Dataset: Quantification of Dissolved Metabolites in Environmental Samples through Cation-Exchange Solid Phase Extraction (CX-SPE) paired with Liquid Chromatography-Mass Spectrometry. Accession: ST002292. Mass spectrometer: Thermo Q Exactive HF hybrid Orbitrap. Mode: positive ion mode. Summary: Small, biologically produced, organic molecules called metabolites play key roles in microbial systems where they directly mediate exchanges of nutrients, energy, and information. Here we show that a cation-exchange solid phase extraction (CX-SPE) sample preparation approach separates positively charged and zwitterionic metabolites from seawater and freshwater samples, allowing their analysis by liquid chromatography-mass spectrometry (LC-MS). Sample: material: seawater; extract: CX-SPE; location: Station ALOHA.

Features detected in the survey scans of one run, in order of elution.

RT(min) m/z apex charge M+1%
2.51 198.186 2.3e4 - -
2.55 173.079 1.3e5 - -
2.55 252.049 3.3e4 - -
2.55 78.956 2.3e4 - -
2.58 156.065 2.0e4 - -
2.59 366.211 2.5e4 - -
2.59 217.107 2.0e4 - -
2.59 185.129 2.0e4 - -
2.59 244.154 1.7e4 - -
2.61 222.076 4.3e4 - -
2.61 236.081 3.3e4 - -
2.61 141.114 2.7e4 - -
2.61 93.034 2.3e4 - -
2.61 371.229 2.2e4 - -
2.61 195.077 2.0e4 - -
2.63 96.064 1.6e5 - -
2.63 253.191 5.3e4 - -
2.63 363.191 1.7e4 - -
2.63 215.087 1.7e4 - -
2.64 156.077 4.9e4 - -
2.64 447.159 4.8e4 - -
2.64 288.207 2.8e4 - -
2.64 267.134 2.7e4 - -
2.64 227.384 2.4e4 - -
2.64 421.234 2.4e4 - -
2.64 89.060 2.1e4 - -
2.66 722.510 4.3e4 - -
2.66 251.055 3.7e4 - -
2.66 224.100 3.0e4 - -
2.66 123.081 2.7e4 - -
2.66 244.118 2.2e4 - -
2.66 484.058 2.2e4 - -
2.66 91.042 1.9e4 - -
2.66 319.055 1.8e4 - -
2.67 141.139 3.7e4 - -
2.67 398.265 2.9e4 - -
2.67 505.121 2.9e4 - -
2.67 216.095 2.7e4 - -
2.67 410.183 2.2e4 - -
2.67 475.297 1.9e4 - -
2.69 107.061 6.2e4 - -
2.69 112.062 5.9e4 - -
2.69 144.081 4.2e4 - -
2.69 106.066 4.0e4 - -
2.69 162.055 3.9e4 - -
2.69 134.097 3.3e4 - -
2.69 141.037 3.0e4 - -
2.69 708.512 2.2e4 - -
2.69 220.169 2.2e4 - -
2.69 475.144 2.1e4 - -
2.69 200.164 2.0e4 - -
2.69 540.535 1.9e4 - -
2.70 323.057 4.1e4 - -
2.70 315.218 2.6e4 - -
2.70 215.103 2.6e4 - -
2.70 164.107 2.5e4 - -
2.70 226.122 2.3e4 - -
2.72 96.056 6.0e4 - -
2.72 156.138 1.8e4 - -
2.74 105.045 1.1e5 - -
2.74 73.085 2.3e4 - -
2.74 141.113 2.0e4 - -
2.75 128.954 1.5e5 - -
2.75 162.033 5.9e4 - -
2.75 210.058 3.0e4 - -
2.75 313.143 2.8e4 - -
2.75 108.045 2.4e4 - -
2.75 302.223 2.2e4 - -
2.75 127.050 2.0e4 - -
2.75 210.185 1.9e4 - -
2.75 301.203 1.9e4 - -
2.77 146.060 1.3e5 - -
2.77 405.054 5.9e4 - -
2.77 158.081 4.8e4 - -
2.77 324.077 4.2e4 - -
2.77 148.112 3.1e4 - -
2.77 84.045 2.6e4 - -
2.77 114.067 2.2e4 - -
2.77 139.075 2.1e4 - -
2.78 223.977 4.8e4 - -
2.78 101.108 2.7e4 - -
2.78 179.064 2.5e4 - -
2.78 115.051 2.3e4 - -
2.78 132.056 2.0e4 - -
2.81 116.107 1.1e5 - -
2.81 103.095 1.9e4 - -
2.81 94.053 1.8e4 - -
2.83 84.056 8.8e4 - -
2.83 229.199 2.7e4 - -
2.83 512.504 2.5e4 - -
2.83 314.180 2.4e4 - -
2.83 212.164 2.4e4 - -
2.83 214.143 2.3e4 - -
2.83 246.134 2.3e4 - -
2.83 288.144 2.2e4 - -
2.83 280.170 2.0e4 - -
2.83 399.347 1.9e4 - -
2.85 460.270 4.8e4 - -
2.85 123.056 4.6e4 - -
2.85 144.138 4.5e4 - -
